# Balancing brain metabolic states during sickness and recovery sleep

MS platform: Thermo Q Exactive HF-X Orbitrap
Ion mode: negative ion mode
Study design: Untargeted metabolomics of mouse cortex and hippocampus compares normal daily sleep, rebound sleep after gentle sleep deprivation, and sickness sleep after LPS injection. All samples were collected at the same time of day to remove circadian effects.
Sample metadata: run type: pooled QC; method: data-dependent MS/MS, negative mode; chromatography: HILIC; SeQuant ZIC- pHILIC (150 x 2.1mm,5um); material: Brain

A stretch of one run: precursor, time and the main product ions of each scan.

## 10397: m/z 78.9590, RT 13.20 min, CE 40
{78.959(1.000)}

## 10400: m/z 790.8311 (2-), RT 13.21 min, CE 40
{156.946(0.387),174.957(1.000),350.921(0.350),526.886(0.115)}

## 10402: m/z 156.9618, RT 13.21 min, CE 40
{78.959(1.000)}

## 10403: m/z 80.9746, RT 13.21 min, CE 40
{62.964(0.061),78.959(1.000),80.975(0.968)}

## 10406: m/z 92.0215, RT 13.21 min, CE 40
{59.967(0.041),60.967(0.090),74.991(0.250),75.990(1.000),75.994(0.144),92.021(0.178)}

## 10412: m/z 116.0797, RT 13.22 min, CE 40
{99.926(1.000),116.080(0.094)}

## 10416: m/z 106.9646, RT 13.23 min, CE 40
{76.980(0.359),78.959(1.000),103.920(0.054)}

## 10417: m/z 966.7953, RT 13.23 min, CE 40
{78.959(0.131),156.946(0.548),174.957(1.000),350.920(0.411),526.888(0.121)}

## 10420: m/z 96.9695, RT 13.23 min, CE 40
{78.959(1.000),96.970(0.187)}

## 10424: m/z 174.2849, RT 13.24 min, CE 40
{78.959(0.394),156.946(1.000)}

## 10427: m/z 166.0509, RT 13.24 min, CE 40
{68.996(0.346),79.957(0.521),80.965(0.025),136.053(0.048),150.010(0.090),156.946(0.023),166.054(1.000)}

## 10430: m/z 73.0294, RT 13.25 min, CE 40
{71.014(0.012),73.029(1.000)}

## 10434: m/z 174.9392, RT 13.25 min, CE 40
{78.959(0.409),156.946(1.000)}

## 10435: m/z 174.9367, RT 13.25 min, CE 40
{78.959(0.390),156.946(1.000)}

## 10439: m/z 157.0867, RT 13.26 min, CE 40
{78.959(1.000)}

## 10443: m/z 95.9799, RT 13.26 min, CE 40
{77.970(1.000),78.959(0.866),95.980(0.456)}

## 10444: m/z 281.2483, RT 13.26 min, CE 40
{78.959(0.192),101.878(0.162),281.248(1.000)}

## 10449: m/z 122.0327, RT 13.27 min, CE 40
{78.958(0.191),93.034(0.194),94.030(0.772),94.038(0.781),122.032(1.000)}

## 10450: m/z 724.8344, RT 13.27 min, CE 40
{78.959(0.128),156.946(0.676),174.957(0.945),258.882(0.153),276.893(0.120),336.869(0.310),350.920(0.076),354.880(0.233),372.892(1.000),476.015(0.046),548.855(0.101)}

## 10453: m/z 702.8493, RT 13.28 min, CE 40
{78.959(0.073),156.946(0.562),174.956(1.000),350.920(0.421)}

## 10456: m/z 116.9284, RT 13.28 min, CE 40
{100.926(1.000)}

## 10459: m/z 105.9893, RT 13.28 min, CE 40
{59.996(1.000),78.959(0.417),105.989(0.099)}

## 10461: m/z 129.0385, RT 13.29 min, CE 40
{57.034(0.093),59.013(0.153),83.014(0.075),83.050(0.070),85.029(0.129),85.066(0.146),111.045(0.080),129.039(1.000)}

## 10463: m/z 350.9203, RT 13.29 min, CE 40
{78.959(0.203),156.946(0.885),174.957(1.000)}

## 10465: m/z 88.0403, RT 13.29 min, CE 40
{78.959(0.645),80.963(0.493),88.040(1.000)}

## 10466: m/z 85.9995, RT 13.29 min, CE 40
{78.959(0.930),79.071(0.042),85.999(1.000)}

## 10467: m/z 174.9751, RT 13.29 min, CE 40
{78.959(0.400),156.946(1.000)}

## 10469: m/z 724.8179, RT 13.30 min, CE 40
{78.959(0.125),92.007(0.042),156.946(0.668),174.957(1.000),228.881(0.049),228.914(0.091),228.938(0.055),258.882(0.096),276.893(0.153),304.278(0.084),336.868(0.247),350.919(0.081),354.879(0.243),372.892(0.942),548.856(0.105)}

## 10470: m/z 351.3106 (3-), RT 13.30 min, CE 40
{78.959(0.081),156.946(0.577),174.957(1.000)}

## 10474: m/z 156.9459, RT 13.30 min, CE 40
{78.959(1.000),156.946(0.955)}

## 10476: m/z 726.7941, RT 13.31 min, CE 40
{78.959(0.084),156.946(0.157),276.889(0.098),278.868(0.260),338.859(0.063),356.856(0.471),374.866(1.000),550.831(0.272)}

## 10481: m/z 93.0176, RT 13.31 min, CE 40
{65.040(0.294),73.011(0.560),74.991(1.000),76.988(0.546)}

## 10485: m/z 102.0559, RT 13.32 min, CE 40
{73.029(0.337),84.045(0.052),102.056(1.000)}

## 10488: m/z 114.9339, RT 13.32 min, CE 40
{59.014(0.035),71.050(0.207),97.029(0.046),97.931(0.234),114.934(1.000)}

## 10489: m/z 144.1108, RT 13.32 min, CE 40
{99.926(0.996),101.060(0.109),144.111(1.000)}

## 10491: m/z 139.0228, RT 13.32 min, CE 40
{62.964(0.166),78.959(0.198),109.025(0.392),110.941(0.039),111.009(0.058),113.952(0.037),139.023(1.000)}

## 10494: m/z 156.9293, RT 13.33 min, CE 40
{78.959(1.000)}

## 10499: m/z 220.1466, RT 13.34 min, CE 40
{55.036(0.013),55.044(0.021),55.047(0.017),134.069(0.015),148.053(0.077),205.123(0.297),220.147(1.000)}

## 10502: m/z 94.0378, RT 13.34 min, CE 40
{66.035(0.090),74.011(0.022),75.990(0.026),76.970(0.360),78.959(0.204),94.038(1.000)}

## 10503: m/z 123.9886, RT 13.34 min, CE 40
{52.001(0.218),56.076(0.212),61.988(0.337),78.959(1.000),94.030(0.529)}

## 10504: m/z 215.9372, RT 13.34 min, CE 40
{56.912(0.030),58.935(0.028),78.959(0.266),116.929(0.048),159.170(0.035),197.927(0.651),199.851(0.053),215.938(1.000)}

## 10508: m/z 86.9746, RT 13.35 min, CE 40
{78.959(1.000)}

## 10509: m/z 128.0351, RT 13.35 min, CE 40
{67.641(0.012),82.029(0.025),102.228(0.011),103.613(0.011),128.035(1.000)}

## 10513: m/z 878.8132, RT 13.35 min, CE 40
{78.959(0.078),156.946(0.584),174.957(1.000),350.920(0.416),526.883(0.060)}

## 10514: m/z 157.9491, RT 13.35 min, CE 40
{78.959(1.000),79.963(0.100),80.963(0.066),157.949(0.815)}

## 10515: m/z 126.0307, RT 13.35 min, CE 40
{78.959(0.161),126.030(1.000)}

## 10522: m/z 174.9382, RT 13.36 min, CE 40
{78.959(0.419),156.946(1.000)}

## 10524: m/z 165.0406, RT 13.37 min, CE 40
{74.991(0.069),79.957(0.052),121.029(0.178),149.009(1.000),165.041(0.235)}

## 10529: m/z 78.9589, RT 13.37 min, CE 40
{78.959(1.000)}

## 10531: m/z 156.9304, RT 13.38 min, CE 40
{78.959(1.000)}

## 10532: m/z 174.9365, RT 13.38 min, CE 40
{78.959(0.391),156.946(1.000)}

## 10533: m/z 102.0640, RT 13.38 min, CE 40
{53.097(0.095),73.029(0.482),86.851(0.102),102.064(1.000)}

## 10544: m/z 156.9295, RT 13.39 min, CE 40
{78.959(1.000)}

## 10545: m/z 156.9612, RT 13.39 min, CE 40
{78.959(1.000)}

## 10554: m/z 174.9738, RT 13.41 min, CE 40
{78.959(0.432),156.946(1.000)}

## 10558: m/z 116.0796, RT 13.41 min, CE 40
{99.926(1.000),116.080(0.075)}

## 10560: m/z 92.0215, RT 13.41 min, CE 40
{59.967(0.046),60.967(0.050),74.991(0.279),75.990(1.000),92.021(0.146)}

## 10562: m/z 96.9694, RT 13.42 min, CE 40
{78.959(1.000),96.969(0.170)}

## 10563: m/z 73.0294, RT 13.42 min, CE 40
{72.993(0.010),73.029(1.000)}

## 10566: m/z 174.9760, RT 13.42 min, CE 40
{78.959(0.407),156.946(1.000)}
